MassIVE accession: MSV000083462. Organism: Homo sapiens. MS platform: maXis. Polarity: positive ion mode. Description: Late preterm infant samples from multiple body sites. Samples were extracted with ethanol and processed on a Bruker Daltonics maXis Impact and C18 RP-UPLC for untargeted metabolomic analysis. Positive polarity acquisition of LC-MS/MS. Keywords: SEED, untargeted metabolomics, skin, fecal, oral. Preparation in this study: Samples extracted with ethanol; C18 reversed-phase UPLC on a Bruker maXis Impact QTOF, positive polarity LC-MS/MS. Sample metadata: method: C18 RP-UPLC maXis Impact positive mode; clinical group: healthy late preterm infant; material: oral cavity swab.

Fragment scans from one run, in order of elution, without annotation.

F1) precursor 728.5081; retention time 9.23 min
**50-100%** 728.5086
**4-15%** 117.0929; 389.2544; 447.2970; 505.3405
**0-4%** 157.1045; 175.1354; 186.1269; 233.1760; 331.2135; 563.3790; 621.4212; 679.4678; 724.9765

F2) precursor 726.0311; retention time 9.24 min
**50-100%** 117.0923; 175.1349; 389.2561; 447.2983; 505.3386; 563.3842; 723.4032; 724.4086
**15-50%** 157.1050; 157.1233; 186.1258; 233.1758; 621.4233; 724.4806

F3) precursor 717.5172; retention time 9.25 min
**50-100%** 117.0925; 175.1348; 389.2561; 447.2974; 505.3393
**15-50%** 115.0767; 157.1070; 157.1210; 233.1767; 313.1991; 331.2133; 563.3835; 621.4265; 679.4716

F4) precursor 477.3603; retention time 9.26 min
**50-100%** 477.3618
**0-4%** 109.0998; 251.0486

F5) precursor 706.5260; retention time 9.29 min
**50-100%** 117.0919; 365.1402; 651.3440
**15-50%** 87.0445; 99.0826; 108.0872; 115.0776; 137.1075; 157.1239; 175.1346; 337.1080; 366.1429; 577.2723; 652.3460

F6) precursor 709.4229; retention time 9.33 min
**50-100%** 707.4073; 709.4218
**4-15%** 365.1404; 651.3434; 653.3588; 706.4747
**0-4%** 366.1459; 577.2758; 579.2829; 654.3581; 706.9791

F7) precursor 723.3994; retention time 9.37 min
**50-100%** 723.4041
**15-50%** 115.0765; 667.3413; 721.4173
**4-15%** 157.1079; 175.1357; 337.1047; 563.3792; 593.3317; 594.3341; 621.3321; 622.3348; 665.3542; 720.4889

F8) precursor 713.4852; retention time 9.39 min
**50-100%** 713.4852
**4-15%** 87.0462
**0-4%** 115.0776; 203.1289; 417.2497; 445.2801; 447.2925; 505.3335; 690.4821; 690.9816; 710.4600; 711.4294; 711.4865; 711.5413

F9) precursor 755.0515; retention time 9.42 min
**50-100%** 117.0918; 175.1342; 186.1255; 389.2565; 447.2981; 505.3394; 563.3836; 621.4268
**15-50%** 157.1047; 157.1234; 184.0747; 233.1788; 679.4719; 737.5068

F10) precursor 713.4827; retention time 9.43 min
**50-100%** 713.4834
**4-15%** 262.2552; 429.3815; 671.5286; 672.0293; 672.5240; 673.0268; 673.5214; 680.5356; 681.0305; 681.5356; 710.4231; 711.4256; 711.5460

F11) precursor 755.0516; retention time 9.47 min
**50-100%** 117.0922; 175.1347; 186.1259; 233.1773; 389.2545; 447.2973; 505.3385; 563.3809; 621.4261; 679.4688
**15-50%** 115.0764; 157.1055; 313.2029; 737.5107

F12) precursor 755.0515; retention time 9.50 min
**50-100%** 117.0925; 175.1342; 389.2543; 447.2977; 505.3376; 563.3829; 621.4259
**15-50%** 115.0764; 157.1045; 184.0754; 186.1260; 233.1776; 679.4671; 737.5087

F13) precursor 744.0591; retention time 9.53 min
**50-100%** 115.0768; 742.5037
**15-50%** 117.0925; 175.1335; 184.0756; 387.2384; 389.2552; 445.2805; 447.2959; 505.3401; 563.3860
**4-15%** 185.1182; 503.3247; 679.4619

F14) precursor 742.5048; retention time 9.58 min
**50-100%** 742.5055
**4-15%** 87.0450; 184.0739; 739.5775
**0-4%** 115.0767; 117.0933; 157.1203; 175.1339; 505.3400; 563.3818; 621.4274; 679.4674; 719.5048; 720.0164

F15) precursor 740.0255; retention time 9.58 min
**50-100%** 87.0470; 115.0766; 117.0922; 157.1228; 184.0761; 200.1227; 475.2925; 679.4645; 737.5122
**15-50%** 175.1351; 233.1755; 389.2559; 621.4189; 738.5148

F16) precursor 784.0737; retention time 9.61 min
**50-100%** 117.0927; 175.1342; 184.0755; 447.2964
**15-50%** 99.0814; 157.1055; 186.1257; 233.1764; 389.2551; 505.3383; 563.3829; 621.4245; 679.4672; 737.5129

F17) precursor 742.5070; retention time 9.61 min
**50-100%** 742.5066
**4-15%** 87.0462; 184.0760; 260.2393; 739.5809
**0-4%** 389.2467; 417.2434; 447.2985; 505.3360; 542.4937; 621.4174; 679.4695; 737.5121; 740.5864

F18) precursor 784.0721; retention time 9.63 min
**50-100%** 117.0921; 175.1343; 184.0748; 186.1260; 389.2554; 447.2976; 505.3393; 563.3821; 621.4243; 679.4660; 737.5114
**15-50%** 157.1060; 157.1232; 233.1776

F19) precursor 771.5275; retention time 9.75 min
**50-100%** 771.5261
**4-15%** 87.0455; 115.0761; 117.0927; 157.1226; 175.1349; 184.0758; 389.2534; 447.2981; 505.3370; 563.3841; 621.4235; 679.4714; 737.5161

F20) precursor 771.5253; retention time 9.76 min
**50-100%** 771.5256
**4-15%** 87.0462; 115.0770; 117.0921; 175.1339; 184.0741; 447.2950; 621.4273; 679.4630
**0-4%** 99.0813; 200.1214; 417.2520; 505.3352; 563.3787

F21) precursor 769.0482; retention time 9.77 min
**50-100%** 87.0451; 117.0924; 175.1339; 184.0752; 737.5064
**15-50%** 99.0821; 157.1239; 203.1266; 341.1961; 475.2918; 505.3394; 563.3823; 679.4704; 749.0236

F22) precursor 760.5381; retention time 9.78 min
**50-100%** 184.0749
**15-50%** 87.0451; 175.1321
**4-15%** 99.0831; 108.0884; 115.0764; 117.0938; 157.1228; 203.1300; 341.1972; 417.2439; 475.2896; 533.3370; 757.5200

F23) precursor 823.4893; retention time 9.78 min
**50-100%** 823.4897
**4-15%** 355.0351; 767.4205
**0-4%** 174.0706; 233.1143; 337.1080; 356.0371; 693.3562; 694.3454; 749.4107; 768.4261; 821.4753; 821.5543; 821.6083

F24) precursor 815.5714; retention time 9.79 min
**50-100%** 815.5728
**4-15%** 117.0923; 389.2561; 447.2979; 505.3395; 563.3804; 621.4232; 634.5818; 679.4686
**0-4%** 157.1066; 175.1354; 184.0745; 186.1257; 795.5527

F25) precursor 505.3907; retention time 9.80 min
**50-100%** 505.3907
**4-15%** 503.3703

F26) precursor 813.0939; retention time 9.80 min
**50-100%** 117.0923; 175.1352; 184.0745; 186.1253; 233.1778; 389.2531; 447.2979; 505.3398; 563.3842; 621.4240; 634.5828; 679.4673; 737.5074
**15-50%** 652.5912

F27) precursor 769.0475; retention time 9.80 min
**50-100%** 87.0455; 117.0915; 175.1358; 184.0737; 203.1298; 389.2527; 475.2914; 591.3762; 621.4300; 749.0312
**15-50%** 157.1245; 417.2502; 679.4731; 767.5456

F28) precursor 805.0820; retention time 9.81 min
**50-100%** 117.0927; 175.1342; 233.1755; 389.2549; 447.2956; 505.3402; 563.3825; 621.4227; 679.4681; 802.8945; 803.2326; 803.5652
**15-50%** 157.1239; 186.1269

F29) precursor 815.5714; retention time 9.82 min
**50-100%** 815.5714
**4-15%** 117.0920; 389.2531; 447.2975; 505.3411; 563.3816; 621.4236; 679.4693
**0-4%** 157.1052; 175.1348; 186.1250; 233.1774; 737.5045; 795.5544

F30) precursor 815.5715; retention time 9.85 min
**50-100%** 815.5714
**4-15%** 117.0923; 389.2542; 447.2969; 505.3384; 563.3825; 621.4243; 679.4667
**0-4%** 157.1058; 157.1225; 175.1344; 186.1263; 737.5107; 795.5543

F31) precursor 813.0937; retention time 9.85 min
**50-100%** 117.0918; 175.1342; 186.1265; 389.2537; 447.2969; 505.3383; 563.3821; 621.4244; 679.4677; 737.5112
**15-50%** 157.1059; 157.1234; 233.1754; 795.5522

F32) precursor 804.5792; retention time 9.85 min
**50-100%** 117.0923; 175.1342; 233.1764; 389.2537; 447.2962; 505.3400; 563.3815; 621.4225; 679.4683
**15-50%** 115.0766; 157.1071; 157.1234; 186.1259; 737.5094

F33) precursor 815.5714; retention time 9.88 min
**50-100%** 815.5709
**4-15%** 389.2543; 447.2967; 505.3385; 563.3823; 621.4232
**0-4%** 117.0921; 157.1052; 175.1342; 186.1255; 233.1767; 679.4674; 737.5096; 795.5528

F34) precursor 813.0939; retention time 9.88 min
**50-100%** 117.0918; 157.1232; 175.1341; 186.1259; 233.1767; 389.2542; 447.2966; 505.3383; 563.3815; 621.4249; 679.4672; 737.5102
**15-50%** 157.1049; 795.5526

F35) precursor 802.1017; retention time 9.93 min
**50-100%** 117.0922; 800.5462
**15-50%** 115.0766; 157.1237; 175.1351; 233.1771; 389.2555; 447.2974; 505.3398; 563.3829; 621.4241; 679.4665; 737.5070; 795.5522

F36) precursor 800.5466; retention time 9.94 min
**50-100%** 800.5455
**15-50%** 115.0768; 117.0924; 157.1232; 175.1348; 389.2558; 447.2974; 505.3369; 563.3806; 621.4244; 679.4661; 737.5062
**4-15%** 233.1756; 331.2112

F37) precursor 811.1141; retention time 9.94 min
**50-100%** 117.0910; 157.1054; 175.1338; 233.1768; 389.2533; 447.2969; 505.3381; 563.3842; 621.4245; 679.4688
**15-50%** 99.0826; 115.0761; 737.5104; 795.5522

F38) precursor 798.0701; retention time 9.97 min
**50-100%** 87.0464; 99.0820; 108.0877; 115.0770; 117.0924; 157.1229; 175.1342; 233.1760; 409.2713; 447.2940; 525.3576; 679.4675; 795.5533
**15-50%** 796.5564

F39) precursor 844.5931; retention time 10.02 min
**50-100%** 844.5926
**4-15%** 117.0918; 175.1338; 186.1255; 389.2532; 447.2971; 505.3383; 563.3798; 621.4254; 679.4683; 737.5068
**0-4%** 157.1049; 157.1231; 795.5534

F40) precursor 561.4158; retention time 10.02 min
**50-100%** 561.4175
**4-15%** 175.1385; 275.1265; 282.2758; 310.3123; 337.1101; 447.2996; 505.3395; 559.4239; 559.5235
**0-4%** 117.0887; 351.2000; 389.2597; 487.3383

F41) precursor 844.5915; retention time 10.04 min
**50-100%** 844.5920
**4-15%** 117.0920; 175.1340; 186.1260; 389.2542; 447.2960; 505.3394; 563.3817; 621.4246; 679.4669; 737.5103; 795.5529
**0-4%** 157.1053; 233.1762

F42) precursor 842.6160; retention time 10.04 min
**50-100%** 117.0917; 157.1235; 175.1336; 186.1255; 389.2542; 447.2961; 505.3382; 563.3817; 621.4251; 679.4660; 737.5033; 795.5561
**15-50%** 99.0814; 233.1772

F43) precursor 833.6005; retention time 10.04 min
**50-100%** 115.0765; 117.0925; 157.1234; 175.1338; 233.1765; 389.2539; 447.2967; 505.3399; 563.3813; 621.4224
**15-50%** 157.1072; 679.4640; 737.5084; 795.5523

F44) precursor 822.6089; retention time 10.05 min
**50-100%** 108.0876; 117.0919; 157.1234; 175.1338
**15-50%** 87.0450; 99.0817; 101.0972; 115.0763; 137.1080; 166.1289; 233.1761; 291.2199
**4-15%** 158.1251; 176.1380

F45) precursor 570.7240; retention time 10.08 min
**50-100%** 570.7240
**4-15%** 174.0739; 203.0947; 209.0307; 232.1173; 249.0634; 261.1359; 307.1066; 365.1444; 389.2534; 447.2997; 563.3820
**0-4%** 204.0936; 568.5040

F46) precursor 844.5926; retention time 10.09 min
**50-100%** 844.5918
**4-15%** 117.0917; 175.1342; 389.2537; 447.2961; 505.3390; 563.3814; 621.4236; 679.4673; 737.5082
**0-4%** 157.1045; 186.1260; 233.1771; 795.5505

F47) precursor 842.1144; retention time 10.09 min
**50-100%** 117.0919; 175.1342; 186.1259; 233.1767; 389.2539; 447.2958; 505.3387; 563.3813; 621.4239; 679.4671; 737.5085
**15-50%** 115.0764; 157.1051; 795.5535

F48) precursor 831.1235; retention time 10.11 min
**50-100%** 117.0919; 175.1341; 389.2543; 447.2960; 505.3390; 563.3814; 621.4239; 679.4659; 829.5666
**15-50%** 115.0767; 157.1050; 157.1227; 233.1770; 737.5104

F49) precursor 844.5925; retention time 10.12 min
**50-100%** 844.5912
**4-15%** 117.0921; 175.1342; 389.2540; 447.2963; 505.3371; 563.3809; 621.4238; 679.4642; 737.5068
**0-4%** 157.1050; 186.1256; 233.1753; 795.5505

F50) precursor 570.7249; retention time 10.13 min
**50-100%** 570.7229
**4-15%** 155.0790; 174.0747; 203.0926; 204.0939; 232.1143; 247.0488; 249.0646; 365.1467; 380.2505; 389.2549; 447.3014; 505.3350; 563.3814

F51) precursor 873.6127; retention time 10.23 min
**50-100%** 873.6128
**4-15%** 117.0918; 157.1039; 157.1235; 175.1331; 186.1256; 389.2534; 447.2947; 505.3384; 563.3802; 621.4241; 679.4671; 737.5095; 795.5500

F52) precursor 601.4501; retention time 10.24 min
**50-100%** 317.1746
**15-50%** 318.1769; 319.1894; 411.3627; 601.4474
**4-15%** 365.1379; 412.3646; 599.4182

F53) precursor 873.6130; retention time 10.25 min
**50-100%** 873.6124
**4-15%** 117.0923; 157.1052; 175.1335; 186.1249; 389.2534; 447.2960; 505.3376; 563.3807; 621.4232; 679.4642; 737.5091; 795.5488
**0-4%** 233.1756

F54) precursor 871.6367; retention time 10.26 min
**50-100%** 117.0922; 157.1232; 175.1341; 186.1258; 389.2534; 447.2971; 505.3373; 563.3801; 621.4228; 679.4648; 737.5065; 795.5492
**15-50%** 99.0816; 233.1742

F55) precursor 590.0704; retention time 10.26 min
**50-100%** 590.0707
**4-15%** 174.0727; 203.0936; 232.1148; 389.2525; 447.2922; 505.3381; 563.3815
**0-4%** 175.0706; 249.0652; 307.1053; 313.1997; 365.1472; 409.2682

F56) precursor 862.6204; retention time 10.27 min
**50-100%** 117.0919; 175.1341; 233.1761; 389.2536; 447.2974; 505.3386
**15-50%** 115.0766; 157.1056; 157.1227; 186.1253; 563.3824; 621.4221; 679.4650; 737.5082

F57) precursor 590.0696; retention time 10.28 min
**50-100%** 590.0703
**4-15%** 174.0729; 203.0941; 249.0622; 261.1374; 333.2045; 389.2538; 447.2966; 505.3379; 563.3831
**0-4%** 117.0929; 232.1155; 380.2494; 409.2686

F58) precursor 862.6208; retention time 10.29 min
**50-100%** 117.0920; 175.1339; 447.2965; 621.4222
**15-50%** 115.0762; 157.1238; 186.1253; 233.1762; 389.2527; 505.3398; 563.3799; 679.4648; 737.5087; 859.0901

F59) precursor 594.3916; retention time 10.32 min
**50-100%** 591.0753; 591.4080
**15-50%** 174.0732; 203.0938; 209.0316; 232.1148; 249.0633; 307.1067; 365.1477; 389.2523; 447.2968; 505.3370; 563.3777; 590.7397

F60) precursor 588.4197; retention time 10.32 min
**50-100%** 174.0697; 203.0939; 232.1120; 389.2549; 447.2981; 505.3370; 563.3853
**15-50%** 117.0920; 155.0807; 175.0712; 249.0629; 261.1374; 409.2721; 438.2903

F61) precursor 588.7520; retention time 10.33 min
**50-100%** 174.0727; 203.0949; 232.1167; 305.1742; 389.2511; 447.2964; 505.3404
**15-50%** 155.0797; 249.0655; 351.2285; 380.2493; 438.2891; 448.2979; 563.3789

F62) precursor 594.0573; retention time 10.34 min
**50-100%** 590.7396
**15-50%** 174.0734; 203.0937; 247.0492; 249.0606; 590.4036; 591.0721; 591.4050
**4-15%** 175.0689; 209.0306; 307.1054; 365.1499; 505.3398; 563.3763

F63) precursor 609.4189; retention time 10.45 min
**50-100%** 609.4189
**4-15%** 174.0722; 175.1333; 203.0938; 204.0937; 389.2504; 438.2930; 447.2973; 496.3348; 505.3375
**0-4%** 117.0926; 249.0624; 261.1368; 563.3822

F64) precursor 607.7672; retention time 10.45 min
**50-100%** 175.1359; 389.2523; 438.2915; 447.2999; 467.3151; 505.3403; 563.3804
**15-50%** 115.0751; 117.0922; 174.0725; 249.0620; 351.2307; 380.2495; 605.4239

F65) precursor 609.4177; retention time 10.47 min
**50-100%** 609.4180
**4-15%** 174.0718; 203.0934; 232.1160; 249.0650; 389.2519; 447.2939; 467.3125; 505.3383; 563.3809
**0-4%** 115.0767; 117.0925; 438.2915; 564.3854

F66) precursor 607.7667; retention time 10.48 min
**50-100%** 203.0940; 389.2527; 409.2700; 447.2941; 505.3368; 563.3774
**15-50%** 155.0806; 174.0741; 175.1339; 232.1142; 261.1364; 380.2484; 438.2907; 467.3127

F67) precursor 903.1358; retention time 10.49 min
**50-100%** 903.1349
**4-15%** 117.0921; 157.1223; 175.1338; 186.1253; 389.2530; 447.2948; 505.3398; 563.3794; 621.4230; 679.4661; 737.5052; 795.5505; 901.6241

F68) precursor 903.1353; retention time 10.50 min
**50-100%** 903.1351
**4-15%** 117.0921; 157.1228; 175.1339; 186.1249; 389.2546; 447.2950; 505.3400; 563.3815; 621.4225; 679.4684; 737.5072; 795.5498; 901.6262

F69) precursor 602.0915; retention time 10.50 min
**50-100%** 117.0912; 389.2531; 409.2701; 438.2914; 447.2968; 467.3136; 505.3374
**15-50%** 175.1333; 186.1237; 313.2004; 351.2287; 380.2527; 409.7740; 563.3834

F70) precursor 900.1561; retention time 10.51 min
**50-100%** 117.0916; 157.1232; 175.1336; 186.1250; 389.2542; 447.2946; 505.3370; 563.3804; 621.4212; 679.4661; 737.5068; 795.5491
**15-50%** 233.1763; 853.5942

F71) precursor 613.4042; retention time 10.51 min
**50-100%** 609.7531; 610.0869; 610.4207
**15-50%** 174.0732; 249.0648; 610.7565
**4-15%** 203.0942; 232.1152; 261.1372; 307.1068; 447.2949; 505.3370; 539.2759; 563.3807

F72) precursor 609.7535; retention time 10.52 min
**50-100%** 609.7534
**4-15%** 389.2550; 447.2947; 467.3124; 505.3385; 563.3817
**0-4%** 117.0917; 174.0722; 203.0943; 232.1163; 249.0636; 313.2009; 331.2122; 438.2936

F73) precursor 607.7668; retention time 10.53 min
**50-100%** 117.0923; 389.2534; 447.2947; 467.3122; 505.3364; 563.3804
**15-50%** 175.1333; 232.1156; 313.2034; 351.2278; 380.2487; 409.2697; 438.2927; 438.7932

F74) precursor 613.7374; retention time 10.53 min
**50-100%** 610.4210
**15-50%** 174.0739; 203.0946; 209.0328; 232.1173; 247.0494; 249.0651; 307.1067; 423.1942; 505.3377; 539.2766; 563.3813; 610.0917; 610.7559

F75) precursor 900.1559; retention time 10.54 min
**50-100%** 117.0919; 157.1049; 157.1234; 175.1340; 186.1264; 233.1761; 389.2530; 447.2957; 505.3361; 563.3777; 621.4224; 679.4645; 737.5075; 795.5493

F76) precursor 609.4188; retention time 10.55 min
**50-100%** 609.4186
**4-15%** 174.0742; 389.2534; 438.2931; 447.2944; 505.3399; 563.3796
**0-4%** 117.0920; 203.0938; 232.1149; 249.0658; 313.1992; 409.2689; 496.3336

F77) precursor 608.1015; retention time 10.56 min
**50-100%** 174.0728; 389.2545; 409.2680; 438.2927; 447.2963; 467.3174; 505.3389; 563.3799
**15-50%** 117.0919; 175.1339; 186.1264; 203.0940; 313.2022; 380.2517

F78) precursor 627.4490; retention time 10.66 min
**50-100%** 317.1730; 447.2943; 624.0398
**15-50%** 117.0915; 203.0916; 232.1139; 380.2465; 389.2521; 409.2697; 438.2891; 445.2809; 505.3385; 563.3758; 621.4214

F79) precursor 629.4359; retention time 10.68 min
**50-100%** 629.4349
**15-50%** 317.1740; 447.2928
**4-15%** 117.0916; 175.1337; 313.2014; 318.1778; 380.2516; 389.2513; 409.2682; 438.2940; 505.3379; 563.3784; 621.4187

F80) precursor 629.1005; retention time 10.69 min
**50-100%** 629.1005
**15-50%** 317.1741
**4-15%** 117.0917; 389.2526; 409.2715; 438.2893; 447.2943; 467.3104; 505.3404; 563.3768; 621.4236
**0-4%** 174.0717; 318.1774; 380.2474

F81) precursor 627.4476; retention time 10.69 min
**50-100%** 317.1734
**15-50%** 117.0921; 331.2117; 380.2505; 389.2512; 409.2708; 438.2920; 447.2953; 467.3142; 496.3330; 505.3393; 563.3790; 621.4232; 624.0396

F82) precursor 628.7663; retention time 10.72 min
**50-100%** 628.7652
**4-15%** 117.0915; 389.2538; 409.2712; 438.2916; 447.2953; 505.3381; 563.3789; 621.4220
**0-4%** 174.0731; 175.1333; 313.2001; 380.2476; 467.3130

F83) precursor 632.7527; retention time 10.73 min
**50-100%** 629.0999; 629.4340; 629.7690
**15-50%** 630.1031
**4-15%** 174.0730; 203.0942; 232.1160; 249.0629; 261.1363; 447.2963; 505.3367; 563.3802; 621.4209; 630.4385

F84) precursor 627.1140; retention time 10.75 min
**50-100%** 380.2510; 389.2524; 409.2699; 438.2906; 447.2957; 505.3367; 563.3807; 621.4246; 624.0385
**15-50%** 117.0919; 175.1342; 351.2263; 467.3129; 496.3319

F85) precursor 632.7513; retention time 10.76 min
**50-100%** 629.0989; 629.4352; 629.7690
**15-50%** 630.1045
**4-15%** 174.0728; 203.0943; 232.1142; 247.0492; 249.0626; 307.1079; 505.3391; 563.3799; 621.4204; 630.4367

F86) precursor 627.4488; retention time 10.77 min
**50-100%** 117.0925; 389.2539; 409.2690; 438.2936; 447.2979; 505.3372; 563.3825; 621.4233
**15-50%** 313.1991; 380.2492; 467.3111; 496.3365; 525.3547; 624.0383

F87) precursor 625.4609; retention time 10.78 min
**50-100%** 622.0336
**15-50%** 623.0353
**4-15%** 389.2521; 447.2961; 505.3380; 540.0090; 558.0212

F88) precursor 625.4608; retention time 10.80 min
**50-100%** 622.0331
**15-50%** 623.0361
**4-15%** 389.2525; 447.2948; 477.9914; 540.0090; 558.0191

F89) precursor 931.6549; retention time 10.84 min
**50-100%** 931.6537
**4-15%** 117.0913; 157.1233; 175.1343; 215.1436; 389.2503; 447.2916; 505.3385; 563.3817; 621.4232; 679.4650; 737.5098; 795.5542; 853.5895

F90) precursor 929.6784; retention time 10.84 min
**50-100%** 117.0923; 157.1039; 175.1334; 186.1242; 233.1766; 389.2550; 505.3361; 563.3815; 621.4191; 679.4683; 737.5089; 795.5497; 853.5901
**15-50%** 447.2895

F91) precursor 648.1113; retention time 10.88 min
**50-100%** 648.1121
**15-50%** 337.1066
**4-15%** 115.9624; 117.0907; 231.9447; 380.2479; 389.2510; 438.2922; 445.2831; 447.2950; 505.3380; 525.3547; 563.3804; 621.4199
